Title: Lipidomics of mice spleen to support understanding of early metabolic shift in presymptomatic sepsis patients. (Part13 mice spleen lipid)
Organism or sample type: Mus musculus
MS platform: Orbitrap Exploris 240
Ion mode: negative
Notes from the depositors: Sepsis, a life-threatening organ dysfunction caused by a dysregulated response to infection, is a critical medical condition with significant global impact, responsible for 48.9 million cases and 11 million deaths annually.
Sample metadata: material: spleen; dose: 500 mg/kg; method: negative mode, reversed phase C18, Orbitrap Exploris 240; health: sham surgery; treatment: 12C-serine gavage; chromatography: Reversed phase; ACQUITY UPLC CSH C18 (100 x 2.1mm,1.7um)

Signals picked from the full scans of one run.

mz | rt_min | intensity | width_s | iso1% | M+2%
269.131 | 0.74 | 3.6e5 | 3 | - | -
339.200 | 0.74 | 3.3e5 | 5 | - | -
373.045 | 0.74 | 2.8e5 | 3 | - | -
351.034 | 0.74 | 2.8e5 | 5 | - | -
397.002 | 0.74 | 2.1e5 | 3 | - | -
203.074 | 0.74 | 1.9e5 | 8 | - | -
395.005 | 0.74 | 1.8e5 | 3 | - | -
378.950 | 0.74 | 1.6e5 | 5 | - | -
339.074 | 0.75 | 8.3e5 | 3 | - | -
203.087 | 0.75 | 6.6e5 | 5 | - | -
226.007 | 0.75 | 4.4e5 | 4 | - | -
421.226 | 0.75 | 3.9e5 | 3 | - | -
487.112 | 0.75 | 3.9e5 | 3 | - | -
227.004 | 0.75 | 3.8e5 | 3 | - | -
434.872 | 0.75 | 2.7e5 | 40 | - | -
351.074 | 0.75 | 2.2e5 | 5 | - | -
548.090 | 0.75 | 1.9e5 | 4 | - | -
382.949 | 0.75 | 1.9e5 | 3 | - | -
404.150 | 0.75 | 1.7e5 | 3 | - | -
513.940 | 0.75 | 1.7e5 | 5 | - | -
381.951 | 0.75 | 1.5e5 | 3 | - | -
277.184 | 0.75 | 1.5e5 | 11 | - | -
353.013 | 0.75 | 1.5e5 | 5 | - | -
429.050 | 0.75 | 1.3e5 | 5 | - | -
375.024 | 0.75 | 1.1e5 | 3 | - | -
326.187 | 0.75 | 1.1e5 | 4 | - | -
381.987 | 0.76 | 7.2e5 | 6 | - | -
240.059 | 0.76 | 6.5e5 | 4 | - | -
241.056 | 0.76 | 4.9e5 | 4 | - | -
493.242 | 0.76 | 3.9e5 | 11 | 26 | -
384.949 | 0.76 | 2.3e5 | 3 | - | -
435.962 | 0.76 | 2.1e5 | 5 | - | -
677.222 | 0.76 | 2.1e5 | 3 | 58 | -
456.991 | 0.76 | 2.0e5 | 3 | - | -
201.071 | 0.76 | 1.5e5 | 5 | - | -
380.949 | 0.76 | 1.5e5 | 5 | - | -
338.060 | 0.76 | 1.4e5 | 3 | - | -
418.894 | 0.76 | 1.2e5 | 18 | - | -
400.945 | 0.76 | 1.0e5 | 5 | - | -
423.935 | 0.77 | 8.0e5 | 6 | 31 | 56
405.011 | 0.77 | 7.3e5 | 6 | 28 | -
608.036 | 0.77 | 5.5e5 | 5 | 62 | -
338.984 | 0.77 | 3.6e5 | 5 | - | -
339.056 | 0.77 | 3.6e5 | 5 | 26 | -
459.980 | 0.77 | 2.3e5 | 4 | - | -
476.011 | 0.77 | 1.9e5 | 5 | - | -
451.949 | 0.77 | 1.5e5 | 6 | - | -
431.968 | 0.77 | 1.3e5 | 5 | - | -
530.042 | 0.78 | 7.6e5 | 5 | 39 | -
327.034 | 0.78 | 6.5e5 | 5 | 20 | 52
399.035 | 0.78 | 5.8e5 | 6 | 26 | -
396.959 | 0.78 | 5.1e5 | 6 | 21 | -
377.946 | 0.78 | 4.8e5 | 4 | - | -
297.153 | 0.78 | 4.2e5 | 6 | 27 | -
449.951 | 0.78 | 3.1e5 | 5 | - | -
451.969 | 0.78 | 3.0e5 | 5 | - | -
365.090 | 0.78 | 2.2e5 | 6 | - | -
261.114 | 0.78 | 1.9e5 | 3 | - | -
400.972 | 0.78 | 1.7e5 | 8 | - | -
330.953 | 0.78 | 1.6e5 | 5 | - | -
670.251 | 0.78 | 1.6e5 | 4 | 65 | -
339.992 | 0.78 | 1.3e5 | 6 | - | -
638.833 | 0.78 | 1.0e5 | 24 | - | -
586.820 | 0.78 | 1.0e5 | 16 | - | -
371.958 | 0.79 | 7.5e5 | 5 | 19 | -
367.918 | 0.79 | 5.1e5 | 6 | 18 | -
328.956 | 0.79 | 4.1e5 | 6 | - | -
371.041 | 0.79 | 3.5e5 | 5 | - | -
386.931 | 0.79 | 3.4e5 | 6 | - | -
361.929 | 0.79 | 2.3e5 | 6 | - | -
417.961 | 0.79 | 2.2e5 | 5 | - | -
465.982 | 0.79 | 1.5e5 | 6 | - | -
369.080 | 0.79 | 1.3e5 | 5 | - | -
423.016 | 0.79 | 1.2e5 | 4 | - | -
427.990 | 0.79 | 1.2e5 | 7 | - | -
372.066 | 0.79 | 1.2e5 | 5 | - | -
365.906 | 0.79 | 1.0e5 | 5 | - | -
293.087 | 0.80 | 2.4e5 | 3 | - | -
398.036 | 0.80 | 1.4e5 | 8 | - | -
285.065 | 0.82 | 3.7e5 | 3 | - | -
283.066 | 0.82 | 2.3e5 | 3 | - | -
321.904 | 0.82 | 1.4e5 | 39 | - | -
399.901 | 0.83 | 8.1e5 | 4 | 26 | 105
429.987 | 0.83 | 6.0e5 | 3 | 27 | -
451.016 | 0.83 | 4.8e5 | 3 | 24 | 13
603.991 | 0.83 | 4.8e5 | 3 | 48 | 104
415.086 | 0.83 | 4.7e5 | 3 | - | -
371.065 | 0.83 | 3.9e5 | 5 | - | -
413.923 | 0.83 | 3.6e5 | 4 | - | -
403.895 | 0.83 | 3.4e5 | 3 | - | -
469.941 | 0.83 | 3.4e5 | 3 | - | -
401.993 | 0.83 | 3.1e5 | 3 | - | -
459.912 | 0.83 | 3.0e5 | 3 | - | -
391.963 | 0.83 | 3.0e5 | 4 | - | -
417.046 | 0.83 | 2.9e5 | 3 | - | -
407.932 | 0.83 | 2.4e5 | 5 | 41 | -
469.021 | 0.83 | 2.2e5 | 3 | - | -
622.052 | 0.83 | 1.5e5 | 3 | - | -
434.010 | 0.83 | 1.4e5 | 3 | - | -
367.987 | 0.83 | 1.3e5 | 7 | - | -
445.041 | 0.83 | 1.3e5 | 4 | - | -
393.961 | 0.83 | 1.0e5 | 3 | - | -
477.964 | 0.84 | 6.2e5 | 6 | 33 | -
487.993 | 0.84 | 4.3e5 | 7 | 33 | 28
511.162 | 0.84 | 4.0e5 | 3 | - | -
461.909 | 0.84 | 2.1e5 | 3 | - | -
682.054 | 0.84 | 1.2e5 | 5 | - | -
459.040 | 0.85 | 7.7e5 | 7 | 32 | 21
325.996 | 0.85 | 5.5e5 | 3 | - | -
530.086 | 0.85 | 4.7e5 | 3 | 39 | 49
494.109 | 0.85 | 2.1e5 | 3 | - | -
346.054 | 0.85 | 1.5e5 | 4 | - | -
414.995 | 0.85 | 1.4e5 | 7 | - | -
338.022 | 0.85 | 1.4e5 | 3 | - | -
336.025 | 0.86 | 3.8e5 | 3 | - | -
327.993 | 0.86 | 3.6e5 | 3 | - | -
309.174 | 0.86 | 1.8e5 | 5 | - | -
311.169 | 0.87 | 8.4e5 | 5 | 17 | -
642.033 | 0.87 | 4.6e5 | 3 | 43 | 56
623.108 | 0.87 | 4.3e5 | 2 | - | -
479.962 | 0.87 | 2.8e5 | 7 | 45 | -
568.128 | 0.87 | 2.6e5 | 3 | - | -
445.977 | 0.88 | 7.5e5 | 4 | 29 | -
606.056 | 0.88 | 7.2e5 | 3 | 62 | 36
451.966 | 0.88 | 7.2e5 | 4 | 27 | -
470.978 | 0.88 | 7.1e5 | 4 | 39 | 17
313.078 | 0.88 | 5.8e5 | 3 | - | -
507.983 | 0.88 | 5.1e5 | 3 | 28 | 11
460.949 | 0.88 | 5.0e5 | 4 | 30 | 54
497.954 | 0.88 | 5.0e5 | 4 | 39 | 56
456.005 | 0.88 | 3.7e5 | 4 | 33 | -
299.026 | 0.88 | 3.6e5 | 5 | 34 | -
473.054 | 0.88 | 3.5e5 | 3 | 31 | -
525.988 | 0.88 | 3.1e5 | 4 | 28 | -
497.034 | 0.88 | 3.0e5 | 4 | 28 | -
297.047 | 0.88 | 2.8e5 | 5 | 24 | -
401.052 | 0.88 | 2.6e5 | 3 | - | -
651.122 | 0.88 | 2.6e5 | 3 | - | -
479.029 | 0.88 | 2.6e5 | 4 | 27 | 31
445.060 | 0.88 | 2.5e5 | 4 | 27 | -
716.052 | 0.88 | 2.3e5 | 2 | - | -
396.001 | 0.88 | 2.2e5 | 4 | - | -
314.078 | 0.88 | 2.1e5 | 3 | - | -
697.128 | 0.88 | 2.1e5 | 2 | - | -
678.080 | 0.88 | 1.8e5 | 4 | - | -
718.050 | 0.88 | 1.7e5 | 3 | - | -
421.226 | 0.88 | 1.7e5 | 5 | - | -
491.979 | 0.88 | 1.5e5 | 3 | - | -
653.122 | 0.88 | 1.4e5 | 2 | - | -
481.950 | 0.88 | 1.4e5 | 5 | - | -
756.074 | 0.88 | 1.3e5 | 3 | - | -
397.001 | 0.88 | 1.3e5 | 3 | - | -
502.008 | 0.88 | 1.1e5 | 2 | - | -
388.155 | 0.89 | 6.6e5 | 4 | 26 | -
515.959 | 0.89 | 2.7e5 | 3 | 27 | 35
403.048 | 0.89 | 2.1e5 | 3 | - | -
433.042 | 0.89 | 1.7e5 | 3 | - | -
464.962 | 0.89 | 1.0e5 | 5 | - | -
489.014 | 0.90 | 2.8e5 | 4 | - | -
666.060 | 0.91 | 7.3e5 | 4 | 60 | 36
497.910 | 0.91 | 1.0e5 | 3 | - | -
427.922 | 0.92 | 2.9e5 | 4 | - | -
431.961 | 0.92 | 2.3e5 | 3 | - | -
210.012 | 0.92 | 2.2e5 | 3 | - | -
456.962 | 0.92 | 1.7e5 | 3 | - | -
446.933 | 0.92 | 1.5e5 | 3 | - | -
387.037 | 0.92 | 1.3e5 | 3 | - | -
211.010 | 0.92 | 1.3e5 | 3 | - | -
592.041 | 0.92 | 1.2e5 | 3 | - | -
441.989 | 0.92 | 1.0e5 | 2 | - | -
473.074 | 0.95 | 1.5e5 | 3 | 28 | -
232.764 | 0.96 | 1.4e5 | 40 | - | -
491.999 | 0.96 | 1.0e5 | 5 | - | -
325.184 | 0.97 | 6.8e5 | 7 | 23 | -
293.179 | 0.97 | 1.8e5 | 3 | - | -
234.761 | 0.97 | 1.2e5 | 16 | - | -
402.974 | 0.98 | 1.0e5 | 5 | - | -
612.330 | 1.00 | 8.5e5 | 4 | 35 | 7
207.837 | 1.00 | 3.0e5 | 16 | - | -
501.099 | 1.00 | 3.0e5 | 5 | 24 | -
497.947 | 1.01 | 3.1e5 | 3 | - | -
538.315 | 1.01 | 2.3e5 | 7 | - | -
499.943 | 1.01 | 2.1e5 | 3 | 35 | -
474.998 | 1.01 | 2.0e5 | 5 | 26 | 21
313.078 | 1.02 | 6.6e5 | 4 | 21 | 15
507.975 | 1.02 | 6.1e5 | 4 | 37 | 46
518.004 | 1.02 | 2.7e5 | 4 | 52 | -
562.012 | 1.02 | 1.8e5 | 5 | 39 | 23
551.983 | 1.02 | 1.5e5 | 5 | 38 | 70
493.923 | 1.02 | 1.2e5 | 4 | - | -
533.998 | 1.04 | 2.8e5 | 4 | - | -
656.317 | 1.04 | 1.7e5 | 3 | - | -
343.227 | 1.04 | 1.4e5 | 4 | - | -
252.997 | 1.04 | 1.1e5 | 32 | - | -
525.966 | 1.06 | 5.5e5 | 3 | 37 | -
425.053 | 1.06 | 2.7e5 | 3 | - | -
517.935 | 1.06 | 2.6e5 | 3 | - | -
718.289 | 1.06 | 1.7e5 | 4 | - | -
477.050 | 1.06 | 1.2e5 | 3 | - | -
203.087 | 1.07 | 5.2e5 | 4 | - | -
